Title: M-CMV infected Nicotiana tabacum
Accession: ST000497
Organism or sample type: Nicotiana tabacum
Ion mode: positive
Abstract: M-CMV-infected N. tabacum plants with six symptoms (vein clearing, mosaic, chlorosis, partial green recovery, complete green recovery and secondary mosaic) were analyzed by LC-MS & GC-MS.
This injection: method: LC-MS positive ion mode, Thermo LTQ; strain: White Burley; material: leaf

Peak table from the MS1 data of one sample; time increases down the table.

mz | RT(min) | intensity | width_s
894.5 | 5.35 | 1.1e4 | 4
95.4 | 5.35 | 3.4e4 | 7
293.3 | 5.35 | 3.1e4 | 4
618.6 | 5.35 | 3.0e4 | 2
609.9 | 5.35 | 1.3e4 | 6
864.0 | 5.35 | 1.3e4 | 5
828.1 | 5.35 | 1.2e4 | 4
902.6 | 5.35 | 1.2e4 | 5
708.9 | 5.35 | 1.2e4 | 5
601.5 | 5.35 | 1.1e4 | 7
444.4 | 5.35 | 1.0e4 | 3
949.6 | 5.35 | 1.0e4 | 5
347.4 | 5.35 | 9.6e3 | 7
421.4 | 5.36 | 4.3e4 | 2
550.9 | 5.36 | 3.1e4 | 2
631.7 | 5.36 | 1.2e4 | 5
159.1 | 5.37 | 3.8e4 | 9
200.2 | 5.37 | 3.3e4 | 3
880.0 | 5.37 | 2.9e4 | 14
905.0 | 5.37 | 1.3e4 | 4
363.3 | 5.37 | 1.2e4 | 3
879.0 | 5.37 | 1.2e4 | 4
925.9 | 5.37 | 1.1e4 | 5
765.9 | 5.37 | 1.0e4 | 5
975.5 | 5.37 | 9.8e3 | 8
746.7 | 5.37 | 1.4e4 | 5
767.8 | 5.37 | 1.4e4 | 3
976.8 | 5.37 | 1.2e4 | 6
808.6 | 5.37 | 1.2e4 | 9
792.2 | 5.37 | 1.2e4 | 4
393.5 | 5.37 | 1.2e4 | 6
461.7 | 5.37 | 1.1e4 | 5
322.4 | 5.38 | 3.5e4 | 5
863.1 | 5.38 | 2.0e4 | 6
423.3 | 5.38 | 1.8e4 | 3
477.3 | 5.38 | 1.5e4 | 4
312.3 | 5.38 | 1.2e4 | 3
866.1 | 5.38 | 1.2e4 | 6
445.5 | 5.38 | 1.1e4 | 9
369.3 | 5.39 | 5.5e4 | 2
310.3 | 5.39 | 5.5e4 | 2
387.3 | 5.39 | 4.1e4 | 3
796.2 | 5.39 | 2.4e4 | 3
904.0 | 5.39 | 2.3e4 | 4
392.3 | 5.39 | 1.4e4 | 6
225.2 | 5.39 | 1.4e4 | 3
761.5 | 5.39 | 1.3e4 | 3
611.4 | 5.39 | 1.0e4 | 3
693.7 | 5.39 | 5.6e4 | 3
395.5 | 5.39 | 2.1e4 | 6
743.6 | 5.39 | 2.0e4 | 2
977.9 | 5.39 | 2.0e4 | 3
834.5 | 5.39 | 2.0e4 | 2
836.5 | 5.39 | 1.5e4 | 5
607.8 | 5.39 | 1.2e4 | 5
352.4 | 5.39 | 1.1e4 | 5
295.3 | 5.40 | 5.2e4 | 7
643.7 | 5.40 | 1.8e4 | 13
511.5 | 5.40 | 1.5e4 | 3
610.4 | 5.40 | 1.3e4 | 8
275.4 | 5.40 | 9.6e3 | 5
638.5 | 5.41 | 5.9e4 | 6
714.8 | 5.41 | 4.5e4 | 3
578.5 | 5.41 | 4.3e4 | 1
882.5 | 5.41 | 3.9e4 | 3
231.2 | 5.41 | 2.8e4 | 2
206.2 | 5.41 | 2.0e4 | 3
233.2 | 5.41 | 2.0e4 | 3
425.5 | 5.41 | 1.7e4 | 4
179.3 | 5.41 | 1.6e4 | 6
641.9 | 5.41 | 1.5e4 | 12
465.2 | 5.41 | 1.5e4 | 2
626.0 | 5.41 | 1.3e4 | 3
596.3 | 5.41 | 1.3e4 | 7
632.1 | 5.41 | 1.1e4 | 2
850.7 | 5.41 | 1.0e4 | 4
906.4 | 5.42 | 3.2e4 | 3
883.0 | 5.42 | 2.9e4 | 4
321.4 | 5.42 | 2.6e4 | 7
215.3 | 5.42 | 2.3e4 | 2
834.2 | 5.42 | 1.3e4 | 4
837.4 | 5.42 | 1.3e4 | 4
757.5 | 5.42 | 1.2e4 | 3
854.6 | 5.42 | 1.0e4 | 6
748.7 | 5.42 | 1.0e4 | 6
817.0 | 5.42 | 1.0e4 | 5
660.9 | 5.42 | 1.0e4 | 1
462.2 | 5.42 | 1.2e4 | 3
745.1 | 5.42 | 1.0e4 | 3
690.3 | 5.42 | 9.6e3 | 3
480.0 | 5.43 | 2.1e4 | 2
595.1 | 5.43 | 1.9e4 | 1
945.8 | 5.43 | 1.6e4 | 4
394.4 | 5.43 | 1.3e4 | 2
640.6 | 5.43 | 1.2e4 | 9
760.0 | 5.43 | 1.1e4 | 6
636.7 | 5.43 | 1.1e4 | 3
901.0 | 5.43 | 1.0e4 | 3
772.7 | 5.43 | 9.8e3 | 6
930.0 | 5.43 | 9.5e3 | 11
345.4 | 5.44 | 4.0e4 | 2
300.3 | 5.44 | 3.1e4 | 5
637.7 | 5.44 | 1.3e4 | 2
675.7 | 5.44 | 1.0e4 | 3
619.7 | 5.44 | 1.0e4 | 10
969.7 | 5.44 | 9.8e3 | 6
611.7 | 5.45 | 1.8e4 | 3
605.6 | 5.45 | 1.7e4 | 3
604.9 | 5.45 | 1.0e4 | 4
785.8 | 5.45 | 9.6e3 | 10
319.3 | 5.45 | 2.0e4 | 9
353.5 | 5.45 | 2.0e4 | 2
390.4 | 5.45 | 1.7e4 | 8
297.3 | 5.46 | 2.9e4 | 5
953.8 | 5.46 | 1.4e4 | 8
765.9 | 5.46 | 1.4e4 | 2
768.6 | 5.46 | 1.1e4 | 10
431.1 | 5.46 | 9.6e3 | 5
988.5 | 5.46 | 9.5e3 | 3
332.3 | 5.47 | 2.8e4 | 2
591.6 | 5.47 | 2.3e4 | 8
880.6 | 5.47 | 1.8e4 | 7
769.4 | 5.47 | 1.7e4 | 2
197.1 | 5.47 | 1.0e4 | 2
922.6 | 5.47 | 1.9e4 | 4
587.5 | 5.47 | 1.6e4 | 9
298.5 | 5.47 | 1.4e4 | 6
995.6 | 5.47 | 1.2e4 | 5
817.9 | 5.47 | 1.1e4 | 3
811.8 | 5.47 | 9.6e3 | 4
931.9 | 5.48 | 5.8e4 | 2
613.5 | 5.48 | 5.0e4 | 7
321.4 | 5.48 | 4.9e4 | 2
923.1 | 5.48 | 2.5e4 | 7
615.6 | 5.48 | 1.6e4 | 6
922.0 | 5.48 | 1.3e4 | 11
629.2 | 5.48 | 1.2e4 | 2
627.4 | 5.48 | 1.1e4 | 2
642.6 | 5.48 | 1.1e4 | 6
923.6 | 5.49 | 5.5e4 | 3
560.6 | 5.49 | 5.0e4 | 2
397.2 | 5.49 | 4.9e4 | 3
231.4 | 5.49 | 2.6e4 | 2
233.3 | 5.49 | 2.6e4 | 2
601.0 | 5.49 | 2.2e4 | 2
215.2 | 5.49 | 2.0e4 | 2
897.7 | 5.49 | 1.7e4 | 2
684.7 | 5.49 | 1.3e4 | 5
411.5 | 5.49 | 1.3e4 | 2
513.5 | 5.49 | 1.1e4 | 3
883.3 | 5.49 | 1.1e4 | 4
507.7 | 5.49 | 9.5e3 | 6
901.6 | 5.49 | 2.8e4 | 8
881.6 | 5.49 | 2.0e4 | 5
314.3 | 5.49 | 1.9e4 | 2
755.5 | 5.49 | 1.6e4 | 3
665.6 | 5.49 | 1.0e4 | 4
586.5 | 5.50 | 3.1e4 | 9
618.8 | 5.50 | 2.8e4 | 5
793.8 | 5.50 | 2.6e4 | 2
867.7 | 5.50 | 1.6e4 | 2
777.9 | 5.50 | 1.4e4 | 4
245.1 | 5.50 | 1.1e4 | 4
928.7 | 5.50 | 9.8e3 | 12
955.9 | 5.50 | 9.6e3 | 6
611.5 | 5.51 | 2.3e4 | 4
520.4 | 5.51 | 2.0e4 | 2
947.1 | 5.51 | 1.6e4 | 4
318.3 | 5.52 | 5.3e4 | 5
617.8 | 5.52 | 2.9e4 | 8
426.4 | 5.52 | 1.4e4 | 4
918.7 | 5.52 | 1.2e4 | 15
780.0 | 5.52 | 9.8e3 | 3
951.2 | 5.52 | 9.6e3 | 3
654.3 | 5.52 | 5.4e4 | 1
601.5 | 5.52 | 4.3e4 | 2
637.7 | 5.52 | 3.8e4 | 3
384.4 | 5.52 | 3.7e4 | 2
554.4 | 5.52 | 2.9e4 | 3
600.5 | 5.52 | 2.2e4 | 6
288.4 | 5.52 | 2.1e4 | 2
553.7 | 5.52 | 2.0e4 | 3
328.3 | 5.52 | 2.0e4 | 3
868.2 | 5.52 | 1.8e4 | 4
782.7 | 5.52 | 1.7e4 | 9
685.7 | 5.52 | 1.3e4 | 4
599.5 | 5.52 | 1.3e4 | 2
686.7 | 5.52 | 1.3e4 | 3
377.4 | 5.52 | 1.2e4 | 4
928.1 | 5.52 | 1.0e4 | 6
324.2 | 5.53 | 5.0e4 | 2
445.5 | 5.53 | 3.5e4 | 2
723.8 | 5.53 | 2.7e4 | 3
539.6 | 5.53 | 2.4e4 | 2
882.0 | 5.53 | 2.0e4 | 5
691.8 | 5.53 | 1.8e4 | 1
836.8 | 5.53 | 1.6e4 | 3
295.2 | 5.53 | 1.6e4 | 6
651.9 | 5.53 | 1.5e4 | 3
960.6 | 5.53 | 1.4e4 | 2
